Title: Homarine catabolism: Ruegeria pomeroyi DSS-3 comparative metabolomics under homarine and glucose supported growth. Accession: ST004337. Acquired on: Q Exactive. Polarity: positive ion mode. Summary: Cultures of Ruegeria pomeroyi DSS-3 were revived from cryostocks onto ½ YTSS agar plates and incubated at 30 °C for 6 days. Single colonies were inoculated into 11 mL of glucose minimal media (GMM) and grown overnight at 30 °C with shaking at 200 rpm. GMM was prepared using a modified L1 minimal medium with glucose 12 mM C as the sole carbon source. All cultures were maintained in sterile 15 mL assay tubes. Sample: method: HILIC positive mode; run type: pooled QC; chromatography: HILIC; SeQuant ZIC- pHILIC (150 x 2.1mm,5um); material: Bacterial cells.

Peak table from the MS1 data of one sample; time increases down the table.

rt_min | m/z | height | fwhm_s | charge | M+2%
11.61 | 202.0709 | 3.4e4 | 7 | - | -
11.61 | 355.0417 | 2.6e4 | 6 | - | -
11.61 | 226.9852 | 2.2e4 | 1 | - | -
11.61 | 181.0113 | 2.0e4 | 6 | - | -
11.61 | 119.0714 | 2.0e4 | 5 | - | -
11.61 | 313.1431 | 2.3e4 | 357 | - | -
11.61 | 294.2060 | 2.2e4 | 6 | - | -
11.61 | 157.1701 | 2.1e4 | 5 | - | -
11.61 | 525.9581 | 2.0e4 | 3 | - | -
11.61 | 100.0397 | 3.6e4 | 12 | - | -
11.61 | 195.1220 | 1.9e4 | 2 | - | -
11.61 | 140.0819 | 1.9e4 | 5 | - | -
11.62 | 241.0793 | 5.8e4 | 8 | - | -
11.62 | 508.1119 | 2.6e4 | 3 | - | -
11.62 | 167.1542 | 2.5e4 | 176 | - | -
11.62 | 66.0345 | 2.1e4 | 9 | - | -
11.62 | 147.8923 | 1.9e4 | 3 | - | -
11.62 | 361.0591 | 1.3e5 | 10 | - | -
11.62 | 383.0410 | 3.6e4 | 8 | - | -
11.62 | 116.1072 | 2.2e4 | 7 | - | -
11.62 | 162.0086 | 2.1e4 | 117 | - | -
11.62 | 191.1105 | 1.9e4 | 8 | - | -
11.63 | 123.0805 | 2.0e4 | 10 | - | -
11.63 | 132.1019 | 2.2e4 | 76 | - | -
11.63 | 153.0734 | 2.0e4 | 2 | - | -
11.64 | 214.0061 | 3.6e4 | 8 | - | -
11.64 | 96.0812 | 2.2e4 | 21 | - | -
11.64 | 127.0727 | 3.6e4 | 120 | - | -
11.65 | 154.0440 | 2.6e4 | 4 | - | -
11.65 | 547.9396 | 2.0e4 | 4 | - | -
11.65 | 250.0508 | 4.1e4 | 10 | - | -
11.66 | 248.1127 | 3.8e4 | 9 | - | -
11.66 | 493.0620 | 2.1e4 | 9 | - | -
11.67 | 148.5295 | 2.1e4 | 2 | - | -
11.68 | 175.1077 | 6.3e4 | 13 | - | -
11.70 | 146.0924 | 3.0e4 | 11 | - | -
11.70 | 220.1330 | 2.5e4 | 151 | - | -
11.73 | 400.8872 | 2.6e4 | 8 | - | -
11.74 | 546.1807 | 2.8e4 | 11 | - | -
11.74 | 72.0450 | 1.8e4 | 10 | - | -
11.74 | 389.9727 | 2.0e4 | 8 | - | -
11.75 | 384.1146 | 1.9e4 | 10 | - | -
11.75 | 344.0137 | 2.1e4 | 11 | - | -
11.76 | 502.2167 | 3.7e4 | 16 | - | -
11.76 | 363.0355 | 3.2e4 | 11 | - | -
11.78 | 367.9911 | 4.7e4 | 9 | - | -
11.78 | 347.0124 | 3.6e4 | 11 | - | -
11.78 | 722.1466 | 1.9e4 | 9 | - | -
11.78 | 744.1296 | 2.2e4 | 8 | - | -
11.79 | 140.0373 | 3.1e4 | 13 | - | -
11.80 | 98.0604 | 2.9e4 | 12 | - | -
11.80 | 144.0655 | 9.5e4 | 10 | - | -
11.81 | 198.1487 | 2.0e4 | 238 | - | -
11.83 | 337.1529 | 7.3e4 | 12 | - | -
11.83 | 226.0110 | 5.9e4 | 8 | - | -
11.83 | 379.1496 | 9.0e4 | 14 | - | -
11.84 | 114.0552 | 6.4e4 | 10 | - | -
11.84 | 161.1284 | 2.5e4 | 93 | - | -
11.84 | 430.1954 | 2.0e4 | 8 | - | -
11.85 | 142.0498 | 6.2e4 | 11 | - | -
11.85 | 160.0603 | 1.1e5 | 9 | 1 | -
11.85 | 186.1067 | 3.2e4 | 10 | - | -
11.85 | 375.1404 | 2.9e4 | 12 | - | -
11.85 | 399.1271 | 2.3e4 | 12 | - | -
11.86 | 89.0423 | 6.5e4 | 12 | - | -
11.86 | 204.1173 | 2.1e4 | 11 | - | -
11.86 | 102.0455 | 6.4e4 | 12 | - | -
11.86 | 731.3019 | 6.2e4 | 9 | - | -
11.86 | 378.1495 | 3.3e4 | 13 | - | -
11.86 | 455.1227 | 2.3e4 | 12 | - | -
11.87 | 371.1866 | 1.3e5 | 12 | - | -
11.87 | 355.1635 | 2.9e4 | 10 | - | -
11.87 | 133.0589 | 7.7e4 | 11 | - | -
11.87 | 392.1159 | 4.3e4 | 13 | - | -
11.87 | 91.0547 | 2.4e4 | 9 | - | -
11.87 | 169.0801 | 2.4e4 | 9 | - | -
11.88 | 374.1944 | 2.4e4 | 12 | - | -
11.89 | 588.2333 | 5.7e4 | 12 | - | -
11.89 | 280.1025 | 3.2e4 | 10 | - | -
11.89 | 730.2982 | 2.2e4 | 6 | - | -
11.89 | 151.0696 | 7.6e4 | 11 | 1 | -
11.90 | 87.0446 | 6.7e4 | 10 | - | -
11.90 | 140.0372 | 3.2e4 | 12 | - | -
11.90 | 183.0263 | 2.9e4 | 9 | - | -
11.90 | 395.1167 | 2.5e4 | 9 | - | -
11.90 | 301.1318 | 2.4e4 | 12 | - | -
11.91 | 488.2010 | 5.4e4 | 10 | - | -
11.91 | 532.1651 | 3.6e4 | 8 | - | -
11.93 | 102.1281 | 8.4e4 | 39 | 1 | -
11.93 | 116.0344 | 3.8e4 | 14 | - | -
11.93 | 120.0656 | 1.9e4 | 42 | - | -
11.94 | 88.0398 | 1.2e5 | 15 | - | -
11.94 | 74.0243 | 4.9e4 | 13 | - | -
11.94 | 91.0295 | 4.5e4 | 213 | - | -
11.96 | 136.1120 | 1.4e5 | 319 | - | -
11.96 | 212.0220 | 5.0e4 | 13 | - | -
12.00 | 86.0606 | 1.1e5 | 32 | - | -
12.00 | 178.0085 | 1.3e5 | 14 | 1 | -
12.01 | 250.1776 | 1.8e4 | 115 | - | -
12.02 | 198.0372 | 3.0e4 | 11 | - | -
